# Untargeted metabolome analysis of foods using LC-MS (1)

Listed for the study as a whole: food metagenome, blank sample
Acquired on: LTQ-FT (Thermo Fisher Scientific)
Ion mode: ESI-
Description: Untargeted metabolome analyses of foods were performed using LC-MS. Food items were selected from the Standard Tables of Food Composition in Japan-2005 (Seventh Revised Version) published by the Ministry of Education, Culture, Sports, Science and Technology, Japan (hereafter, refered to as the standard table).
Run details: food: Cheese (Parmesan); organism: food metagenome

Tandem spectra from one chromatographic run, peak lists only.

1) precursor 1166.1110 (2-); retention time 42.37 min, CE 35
<pre>
(1147.742 100)
(1590.898 78)
(1289.637 45)
(1589.916 40)
(958.494 30)
(1192.839 30)
(1121.668 28)
(722.580 27)
(1006.052 24)
(1062.510 21)
(510.520 20)
(1995.777 20)
(1109.247 19)
(607.231 18)
</pre>

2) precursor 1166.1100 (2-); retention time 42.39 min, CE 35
<pre>
(1148.148 100)
(1572.115 76)
(722.321 64)
(724.683 52)
(608.124 41)
(1193.586 40)
(1006.119 35)
(1038.632 28)
(1290.156 26)
(355.075 23)
(725.713 23)
(1591.243 20)
(723.556 20)
(794.468 20)
</pre>

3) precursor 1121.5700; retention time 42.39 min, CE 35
<pre>
(877.580 100)
(586.376 97)
(1103.538 95)
(730.481 57)
(962.561 31)
(747.469 19)
(748.460 19)
(749.541 18)
(1006.560 14)
(372.082 12)
(1077.732 11)
(649.474 9)
(1015.484 8)
(974.472 8)
</pre>

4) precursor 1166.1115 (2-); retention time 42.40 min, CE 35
<pre>
(1967.323 100)
(1590.904 1)
</pre>

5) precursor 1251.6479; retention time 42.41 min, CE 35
<pre>
(1136.602 100)
(1137.621 50)
(1233.524 33)
(886.490 15)
(1234.560 15)
(1119.565 11)
(887.591 7)
(761.484 5)
(1120.579 5)
(869.522 5)
(999.538 4)
(868.487 3)
(517.474 3)
(762.638 3)
</pre>

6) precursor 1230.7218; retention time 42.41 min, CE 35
<pre>
(879.678 100)
(880.602 32)
(1212.670 25)
(1213.688 18)
(1188.719 12)
(751.591 7)
(1189.700 6)
(837.595 6)
(862.530 5)
(1214.680 4)
(992.691 3)
(768.663 2)
(863.740 2)
(481.398 2)
</pre>

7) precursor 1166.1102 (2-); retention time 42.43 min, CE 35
<pre>
(1999.950 100)
(906.028 9)
(1006.042 7)
(1106.198 7)
(1290.780 6)
(1288.624 6)
(1990.142 6)
(1136.756 5)
(1590.823 5)
(1122.759 5)
(1148.140 5)
(1591.757 4)
(1118.386 4)
(1121.486 4)
</pre>

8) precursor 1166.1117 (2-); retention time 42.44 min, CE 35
<pre>
(1975.060 100)
(1941.951 82)
(1589.790 75)
(722.222 72)
(1570.546 60)
(1977.081 51)
(1590.802 47)
(1190.724 40)
(1192.157 40)
(1040.542 33)
(723.516 26)
(487.461 25)
(1289.140 24)
(1024.666 24)
</pre>

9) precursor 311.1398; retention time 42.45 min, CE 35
<pre>
(175.049 100)
(164.031 74)
(146.965 66)
(163.077 42)
(267.240 21)
(250.129 18)
(102.999 4)
(146.039 4)
(294.255 3)
(90.904 1)
</pre>

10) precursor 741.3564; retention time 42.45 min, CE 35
<pre>
(626.426 100)
(415.316 18)
(300.270 11)
(625.342 7)
(607.428 7)
(299.188 5)
(325.245 5)
(396.287 4)
(697.399 3)
(371.376 3)
(228.280 3)
(608.578 3)
(723.391 3)
(468.441 3)
</pre>

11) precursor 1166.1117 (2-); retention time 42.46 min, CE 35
<pre>
(1518.653 100)
(1579.980 65)
(1086.438 61)
(1148.451 53)
(1123.264 51)
(1954.323 44)
(744.810 40)
(1891.984 34)
(1122.562 33)
(993.633 30)
(1590.386 29)
(1575.700 27)
(1972.661 26)
(1938.248 23)
</pre>

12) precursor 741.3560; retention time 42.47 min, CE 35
<pre>
(626.415 100)
(415.212 20)
(300.261 12)
(607.436 6)
(625.349 6)
(325.314 6)
(299.163 5)
(396.265 4)
(697.422 3)
(723.335 3)
(371.274 2)
(397.305 2)
(608.566 2)
(228.198 2)
</pre>

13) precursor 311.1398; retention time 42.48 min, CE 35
<pre>
(175.013 100)
(164.011 71)
(147.037 58)
(163.019 40)
(267.170 19)
(250.146 18)
(145.963 5)
(294.086 4)
(102.979 4)
(293.168 3)
</pre>

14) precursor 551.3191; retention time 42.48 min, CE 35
<pre>
(534.387 100)
(517.325 33)
(324.231 22)
(437.399 7)
(535.406 4)
(227.228 3)
(489.357 3)
(520.472 3)
(209.188 1)
(507.458 1)
(448.323 1)
(490.474 1)
(532.599 1)
</pre>

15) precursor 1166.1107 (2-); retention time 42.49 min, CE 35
<pre>
(1147.391 100)
(1588.582 98)
(1288.578 97)
(723.129 74)
(1191.950 55)
(608.383 44)
(1148.130 43)
(1287.554 40)
(1006.357 40)
(1122.120 38)
(1867.054 37)
(1108.519 37)
(1921.634 37)
(1589.729 34)
</pre>

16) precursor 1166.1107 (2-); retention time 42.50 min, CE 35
<pre>
(1906.742 100)
(1107.030 26)
(865.648 12)
(1891.881 10)
(1122.795 10)
(1149.872 9)
(1676.668 8)
(1148.526 7)
(1005.223 7)
(1916.567 7)
(511.632 6)
(1074.791 5)
(1592.028 5)
(1001.310 5)
</pre>

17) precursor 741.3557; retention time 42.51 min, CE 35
<pre>
(626.422 100)
(415.338 16)
(300.244 9)
(607.429 7)
(625.457 6)
(396.258 5)
(299.179 4)
(325.255 4)
(397.234 4)
(697.430 3)
(371.371 3)
(228.280 2)
(724.363 2)
(608.462 2)
</pre>

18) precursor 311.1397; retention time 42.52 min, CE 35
<pre>
(175.007 100)
(164.009 66)
(146.934 59)
(163.073 45)
(267.239 21)
(250.130 16)
(146.112 5)
(294.184 3)
(103.001 3)
(293.177 1)
(91.097 1)
</pre>

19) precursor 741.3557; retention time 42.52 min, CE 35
<pre>
(626.437 100)
(627.379 87)
(415.275 23)
(300.112 13)
(607.406 9)
(416.326 9)
(608.415 8)
(397.285 6)
(325.215 6)
(625.257 6)
(299.192 5)
(396.203 5)
(301.268 5)
(724.439 5)
</pre>

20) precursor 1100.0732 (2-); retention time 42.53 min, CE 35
<pre>
(722.421 100)
(1159.544 89)
(1459.619 88)
(1062.595 37)
(1441.637 31)
(704.344 23)
(1082.231 21)
(1460.689 20)
(1022.461 19)
(1978.778 18)
(1160.735 16)
(607.370 15)
(1040.562 14)
(723.491 13)
</pre>

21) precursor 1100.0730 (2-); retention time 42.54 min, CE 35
<pre>
(1159.579 100)
(722.351 77)
(1459.688 51)
(1022.450 35)
(1062.582 33)
(1441.689 26)
(607.403 23)
(704.361 21)
(1082.022 13)
(1556.590 12)
(1040.688 12)
(510.317 9)
(625.432 6)
(720.416 6)
</pre>

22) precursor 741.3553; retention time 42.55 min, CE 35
<pre>
(627.502 100)
(626.393 82)
(415.215 26)
(300.173 16)
(416.236 12)
(608.562 8)
(607.588 8)
(299.166 8)
(625.496 7)
(397.207 6)
(301.191 6)
(325.385 6)
(396.305 4)
(698.389 4)
</pre>

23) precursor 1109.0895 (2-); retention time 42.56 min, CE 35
<pre>
(1923.067 100)
(1045.806 82)
(1091.062 82)
(1290.072 67)
(1961.153 55)
(1591.217 51)
(1954.828 44)
(927.466 42)
(1999.624 40)
(817.989 35)
(1289.335 33)
(609.554 33)
(1984.999 32)
(1193.743 31)
</pre>

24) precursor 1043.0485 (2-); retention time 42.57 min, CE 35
<pre>
(608.391 100)
(1159.566 98)
(1997.320 95)
(1459.661 77)
(1062.571 34)
(1441.672 34)
(1025.364 26)
(908.459 24)
(1460.661 24)
(1160.613 23)
(1442.761 13)
(609.431 12)
(926.548 12)
(1063.574 8)
</pre>

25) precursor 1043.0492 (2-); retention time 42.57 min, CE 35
<pre>
(1159.577 100)
(1459.570 99)
(608.537 97)
(1062.661 46)
(1025.078 40)
(1441.732 23)
(908.490 17)
(1966.559 16)
(511.385 15)
(926.716 14)
(469.544 10)
(1022.188 10)
(1934.248 9)
(1460.629 8)
</pre>

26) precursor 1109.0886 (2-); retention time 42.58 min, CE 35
<pre>
(811.391 100)
(1315.784 87)
(1192.394 58)
(1064.611 54)
(1289.700 45)
(1090.448 45)
(349.370 43)
(1946.565 37)
(824.299 35)
(1951.907 31)
(864.246 29)
(932.012 26)
(1902.979 26)
(1967.086 24)
</pre>

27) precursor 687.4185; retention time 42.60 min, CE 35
<pre>
(437.359 100)
(227.134 21)
(459.327 13)
(415.389 8)
(550.498 4)
(669.635 4)
(363.370 3)
(209.147 3)
(438.408 3)
(477.551 2)
(232.216 2)
(669.014 2)
(393.398 1)
(625.537 1)
</pre>

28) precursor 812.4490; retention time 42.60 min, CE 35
<pre>
(468.292 100)
(795.433 24)
(794.395 18)
(471.369 14)
(486.383 11)
(323.251 8)
(340.304 8)
(566.363 6)
(637.536 4)
(681.380 4)
(583.507 4)
(568.250 3)
(451.316 3)
(357.288 3)
</pre>

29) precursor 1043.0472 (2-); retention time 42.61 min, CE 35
<pre>
(1159.633 100)
(1459.717 97)
(608.408 95)
(1062.604 54)
(908.602 25)
(1441.681 24)
(1025.051 23)
(1460.842 12)
(1063.563 12)
(609.528 11)
(1022.628 11)
(926.199 11)
(1006.608 10)
(1005.470 8)
</pre>

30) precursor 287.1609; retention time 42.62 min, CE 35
<pre>
(116.014 100)
(170.077 35)
(230.015 33)
(243.171 15)
(152.046 11)
(171.126 7)
(215.118 6)
(257.253 5)
(269.089 2)
(199.993 2)
(231.079 2)
(225.249 2)
(132.008 1)
(126.007 1)
</pre>
